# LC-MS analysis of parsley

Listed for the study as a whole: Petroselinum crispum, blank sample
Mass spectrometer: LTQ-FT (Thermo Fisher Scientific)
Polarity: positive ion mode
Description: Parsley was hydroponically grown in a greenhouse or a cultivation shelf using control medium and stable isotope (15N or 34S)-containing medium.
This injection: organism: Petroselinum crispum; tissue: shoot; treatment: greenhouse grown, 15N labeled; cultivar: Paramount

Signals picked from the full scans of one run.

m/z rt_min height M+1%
442.011 27.61 1.6e4 -
329.159 27.65 7.5e4 13
665.177 27.65 4.6e4 -
826.337 27.65 4.0e4 37
353.157 27.65 3.2e4 -
505.192 27.65 2.4e4 -
795.217 27.65 2.1e4 -
404.211 27.65 1.4e4 -
906.291 27.70 2.0e4 -
635.221 27.70 1.8e4 -
425.141 27.70 1.2e4 -
414.196 27.75 1.4e5 16
448.150 27.75 1.8e4 -
397.170 27.80 1.6e4 -
371.111 27.80 1.5e4 -
603.228 27.85 9.1e4 -
314.180 27.85 4.4e4 -
744.298 27.85 2.8e4 -
301.104 27.85 1.4e4 -
449.214 27.90 8.0e4 21
582.296 27.90 5.7e4 -
283.138 27.90 5.0e4 -
305.121 27.90 5.0e4 -
334.149 27.90 4.7e4 -
364.196 27.90 4.6e4 -
295.192 27.96 1.5e4 -
444.204 27.96 1.3e4 -
427.126 28.05 2.0e5 21
445.137 28.05 1.2e5 19
665.177 28.05 5.9e4 31
483.092 28.05 5.4e4 -
409.115 28.05 3.2e4 -
339.092 28.05 2.8e4 -
473.185 28.05 2.1e4 -
398.202 28.05 1.7e4 -
282.154 28.09 1.1e5 10
310.186 28.09 2.4e4 -
601.215 28.09 1.8e4 -
505.195 28.09 1.7e4 -
1381.184 28.09 1.5e4 -
267.144 28.16 9.2e4 9
284.170 28.16 6.7e4 -
383.139 28.16 5.0e4 -
384.224 28.16 2.3e4 -
354.174 28.22 2.2e4 -
367.196 28.28 4.2e4 -
490.215 28.28 1.4e4 -
501.162 28.33 4.9e4 -
485.141 28.33 2.9e4 -
536.199 28.33 2.3e4 -
483.151 28.33 1.5e4 -
380.191 28.39 1.3e5 17
529.241 28.39 2.6e4 -
270.155 28.39 2.4e4 -
394.170 28.44 9.5e4 16
414.196 28.44 5.0e4 -
431.204 28.44 2.1e4 -
537.177 28.44 1.8e4 -
501.220 28.44 1.6e4 -
261.018 28.44 1.3e4 -
480.173 28.48 2.8e4 -
322.113 28.48 1.8e4 -
307.134 28.48 1.6e4 -
330.998 28.52 1.7e5 -
536.118 28.52 4.1e4 39
407.998 28.52 3.3e4 -
460.236 28.52 2.6e4 -
397.114 28.52 2.4e4 -
514.248 28.52 2.1e4 -
347.170 28.52 2.0e4 -
381.034 28.52 1.3e4 -
459.166 28.56 2.8e4 -
416.211 28.56 2.7e4 -
830.368 28.56 2.1e4 -
555.188 28.56 1.8e4 -
615.242 28.62 5.1e4 -
295.193 28.62 3.0e4 -
413.145 28.62 1.3e4 -
357.175 28.68 1.2e5 -
379.157 28.68 1.1e5 15
523.250 28.68 3.2e4 -
436.181 28.68 2.9e4 -
363.133 28.68 2.3e4 -
388.218 28.68 1.5e4 -
432.207 28.73 1.4e5 19
195.123 28.73 1.7e4 -
453.136 28.76 3.4e4 -
342.175 28.76 2.8e4 -
325.149 28.76 1.7e4 -
302.045 28.76 1.4e4 -
512.233 28.80 8.3e4 -
391.122 28.80 1.9e4 -
354.212 28.85 1.1e5 16
321.130 28.85 4.7e4 -
319.175 28.85 3.7e4 -
338.157 28.85 3.5e4 -
1381.172 28.85 1.3e4 -
366.212 28.90 3.4e4 -
442.101 28.90 2.6e4 -
520.221 28.90 1.9e4 -
454.158 28.90 1.5e4 -
416.212 28.94 6.0e4 -
409.110 28.94 4.9e4 -
388.181 28.94 3.6e4 -
328.160 28.94 2.7e4 -
372.186 28.99 2.0e5 15
399.185 28.99 9.2e4 13
521.235 28.99 4.4e4 -
392.287 28.99 1.2e4 -
330.998 29.05 1.1e5 -
457.192 29.05 7.4e4 -
462.254 29.05 5.1e4 -
434.223 29.05 4.8e4 -
455.151 29.05 3.5e4 -
407.997 29.05 3.2e4 -
402.196 29.05 1.4e4 -
320.133 29.11 9.8e4 -
458.187 29.11 3.7e4 -
349.126 29.11 2.7e4 -
287.071 29.11 1.5e4 -
469.185 29.16 3.9e4 -
366.153 29.16 3.1e4 -
303.108 29.16 1.6e4 -
364.196 29.21 8.1e4 11
515.259 29.21 1.5e4 -
601.210 29.25 1.0e5 19
513.245 29.25 5.2e4 -
608.312 29.25 2.2e4 -
602.224 29.25 1.8e4 -
453.213 29.25 1.5e4 -
580.280 29.29 5.1e4 -
428.176 29.34 4.9e4 -
367.196 29.34 4.7e4 -
469.230 29.34 3.7e4 -
503.258 29.34 3.6e4 -
337.185 29.34 3.5e4 -
486.253 29.34 3.4e4 -
563.245 29.34 3.3e4 -
635.302 29.34 3.1e4 -
339.092 29.34 1.3e4 -
514.248 29.40 4.1e4 -
397.170 29.40 3.7e4 -
414.196 29.40 3.5e4 -
607.238 29.40 1.5e4 -
476.175 29.40 1.4e4 -
289.091 29.45 2.2e4 -
476.271 29.45 1.9e4 -
448.238 29.51 3.2e4 -
342.175 29.51 2.0e4 -
539.232 29.51 1.3e4 -
531.256 29.57 1.4e5 23
469.167 29.57 4.1e4 -
601.225 29.57 3.2e4 -
597.280 29.57 1.3e4 -
577.224 29.62 9.4e4 -
208.110 29.62 8.0e4 -
380.191 29.62 6.7e4 -
363.164 29.62 5.6e4 -
461.177 29.62 5.4e4 -
571.286 29.62 4.6e4 -
623.268 29.62 4.6e4 -
431.203 29.62 3.9e4 -
473.211 29.62 2.2e4 -
335.110 29.69 1.1e5 15
777.158 29.69 1.0e5 45
595.271 29.69 9.8e4 -
663.299 29.69 7.7e4 35
617.256 29.69 7.1e4 -
527.225 29.69 6.8e4 -
491.226 29.69 4.5e4 -
533.271 29.69 4.0e4 -
462.231 29.69 2.2e4 -
719.138 29.69 2.1e4 -
201.112 29.69 1.9e4 -
166.086 29.69 1.5e4 -
451.179 29.69 1.5e4 -
383.167 29.76 1.1e5 -
549.243 29.76 6.6e4 -
521.236 29.76 5.0e4 -
519.220 29.76 4.7e4 -
467.149 29.76 3.0e4 -
501.245 29.76 2.7e4 -
435.180 29.76 2.6e4 -
499.228 29.76 2.3e4 -
1381.198 29.76 1.7e4 -
477.207 29.76 1.7e4 -
334.149 29.82 1.9e5 -
355.079 29.82 1.5e4 -
446.222 29.88 5.2e4 -
198.185 29.88 1.5e4 -
387.201 29.88 1.4e4 -
342.212 29.94 9.3e4 15
297.154 29.94 7.7e4 -
378.175 29.94 5.2e4 -
319.136 29.94 4.3e4 -
452.176 29.94 3.7e4 -
776.160 29.94 2.9e4 -
476.268 29.94 2.1e4 -
372.186 30.00 1.1e5 -
279.198 30.00 2.9e4 -
312.128 30.00 2.8e4 -
479.213 30.00 2.8e4 -
540.228 30.00 2.1e4 -
286.131 30.03 1.0e5 -
325.131 30.03 9.3e4 16
468.207 30.03 4.0e4 -
307.120 30.03 3.5e4 -
269.105 30.03 3.5e4 -
251.095 30.03 2.9e4 -
352.196 30.09 5.8e4 -
541.146 30.09 2.8e4 -
342.139 30.09 2.1e4 -
240.180 30.09 1.5e4 -
503.191 30.15 4.8e4 29
555.187 30.15 3.6e4 -
364.158 30.15 1.5e4 -
391.100 30.15 1.4e4 -
370.170 30.20 1.6e5 14
335.133 30.20 5.6e4 18
254.160 30.20 5.1e4 -
353.144 30.20 4.3e4 -
299.112 30.20 2.8e4 -
226.128 30.20 2.4e4 -
510.218 30.20 2.1e4 -
581.227 30.20 1.5e4 -
317.123 30.20 1.5e4 -
414.197 30.25 2.4e4 -
397.169 30.25 1.7e4 -
340.160 30.25 1.2e4 -
337.185 30.32 6.2e4 -
354.212 30.32 4.4e4 -
545.188 30.32 4.0e4 -
404.158 30.32 3.2e4 -
661.328 30.32 1.7e4 -
532.223 30.38 1.1e5 22
580.227 30.38 6.3e4 -
701.359 30.38 5.2e4 -
717.315 30.38 3.0e4 -
399.104 30.38 1.3e4 -
746.380 30.43 1.1e5 36
403.135 30.43 6.1e4 -
311.147 30.43 3.2e4 -
429.196 30.43 3.0e4 -
1381.101 30.43 1.7e4 -
387.163 30.43 1.5e4 -
418.173 30.48 1.3e5 23
401.147 30.48 9.0e4 -
329.159 30.48 6.1e4 -
410.238 30.48 2.1e4 -
443.212 30.48 1.8e4 -
374.147 30.53 2.8e4 -
365.120 30.59 1.2e5 16
349.146 30.59 4.3e4 -
467.212 30.59 3.2e4 -
480.171 30.59 2.4e4 -
327.165 30.62 1.9e5 -
362.181 30.62 5.0e4 -
350.180 30.62 4.6e4 -
239.149 30.62 3.2e4 -
484.237 30.62 1.8e4 -
411.185 30.62 1.7e4 -
432.243 30.62 1.6e4 -
295.103 30.62 1.2e4 -
423.183 30.66 1.6e5 16
497.222 30.66 1.5e5 27
482.223 30.66 1.3e5 23
514.249 30.66 9.6e4 26
310.149 30.66 1.7e4 -
571.181 30.66 1.4e4 -
479.212 30.72 6.0e4 -
328.158 30.72 5.8e4 -
624.305 30.72 4.2e4 -
450.160 30.77 1.2e5 -
347.170 30.77 1.0e5 19
882.285 30.77 6.9e4 -
296.170 30.77 4.8e4 -
645.236 30.77 2.9e4 -
625.175 30.77 2.6e4 -
433.132 30.77 1.9e4 -
478.249 30.83 5.2e4 -
499.179 30.83 3.9e4 -
474.253 30.83 2.6e4 -
275.148 30.83 1.4e4 -
476.233 30.89 1.5e5 19
746.234 30.89 9.2e4 34
504.265 30.89 8.2e4 -
497.161 30.89 7.2e4 -
711.197 30.89 3.7e4 33
729.207 30.89 2.4e4 -
585.178 30.96 2.9e4 -
564.248 30.96 2.4e4 -
460.238 30.96 2.0e4 -
310.186 31.01 6.7e4 -
428.212 31.01 5.8e4 -
480.243 31.01 5.5e4 -
348.201 31.01 3.4e4 -
432.207 31.01 3.3e4 -
313.164 31.01 2.9e4 -
453.136 31.01 2.5e4 -
282.154 31.01 2.2e4 -
293.159 31.01 1.7e4 -
371.173 31.01 1.4e4 -
271.060 31.01 1.4e4 -
207.086 31.01 1.3e4 -
349.188 31.01 1.2e4 -
425.201 31.07 7.3e4 20
309.172 31.07 5.7e4 -
298.149 31.07 5.4e4 -
403.136 31.07 4.4e4 -
442.192 31.07 1.7e4 -
459.133 31.07 1.6e4 -
286.187 31.07 1.4e4 -
492.264 31.11 6.1e4 24
468.207 31.11 5.8e4 -
513.195 31.11 2.4e4 -
498.252 31.16 4.5e4 -
367.210 31.16 4.0e4 -
455.209 31.16 1.5e4 -
368.227 31.21 1.7e5 17
329.159 31.21 5.1e4 22
457.227 31.21 4.6e4 -
410.238 31.21 2.9e4 -
342.176 31.21 1.6e4 -
312.164 31.21 1.4e4 -
300.165 31.21 1.3e4 -
858.361 31.25 3.3e4 52
840.309 31.25 2.6e4 -
729.353 31.25 2.5e4 -
477.158 31.25 2.1e4 -
325.149 31.25 1.7e4 -
536.199 31.25 1.3e4 -
364.160 31.28 1.5e5 -
496.237 31.28 3.0e4 -
350.144 31.28 2.4e4 -
385.089 31.28 1.9e4 -
392.191 31.28 1.7e4 -
388.198 31.28 1.6e4 -
360.132 31.32 5.4e4 -
408.187 31.32 1.3e4 -
374.147 31.32 1.2e4 -
506.186 31.35 1.5e5 -
399.186 31.35 2.3e4 -
298.186 31.35 1.8e4 -
453.192 31.35 1.4e4 -
413.201 31.39 1.5e5 16
281.159 31.39 3.9e4 -
424.254 31.39 2.1e4 -
542.244 31.48 2.7e4 -
515.115 31.48 2.4e4 -
525.215 31.48 2.0e4 -
547.219 31.56 1.0e5 21
339.092 31.56 8.1e4 -
585.173 31.56 3.5e4 -
404.101 31.56 2.9e4 -
321.082 31.56 2.5e4 -
421.127 31.56 2.0e4 -
342.212 31.64 1.1e5 16
386.202 31.64 4.6e4 -
335.110 31.64 3.2e4 -
520.296 31.64 2.7e4 -
348.128 31.64 2.2e4 -
472.204 31.64 2.0e4 -
325.186 31.64 1.7e4 -
314.181 31.70 1.2e5 -
616.246 31.70 3.4e4 -
581.205 31.70 2.7e4 -
368.154 31.70 2.1e4 -
237.138 31.70 1.9e4 -
505.203 31.75 4.3e4 -
413.163 31.75 2.4e4 -
825.316 31.75 1.4e4 -
361.149 31.80 3.9e4 -
355.128 31.80 3.5e4 -
529.169 31.80 3.1e4 -
459.135 31.80 2.5e4 -
546.190 31.80 1.9e4 -
422.238 31.80 1.8e4 -
354.176 31.80 1.5e4 -
227.982 31.80 1.5e4 -
520.163 31.80 1.3e4 -
474.255 31.80 1.2e4 -
332.133 31.86 6.5e4 -
469.231 31.86 2.8e4 -
668.332 31.93 1.0e5 32
352.196 31.93 4.8e4 -
446.258 31.93 4.5e4 -
418.228 31.93 4.0e4 -
312.165 31.93 2.3e4 -
500.235 31.93 2.3e4 -
282.154 31.93 2.0e4 -
335.171 31.93 1.6e4 -
439.157 31.93 1.5e4 -
305.159 31.93 1.5e4 -
689.262 31.98 5.7e4 29
696.362 31.98 3.7e4 -
477.154 31.98 3.5e4 -
396.222 31.98 1.7e4 -
239.068 31.98 1.7e4 -
470.223 31.98 1.4e4 -
480.171 32.04 1.4e5 23
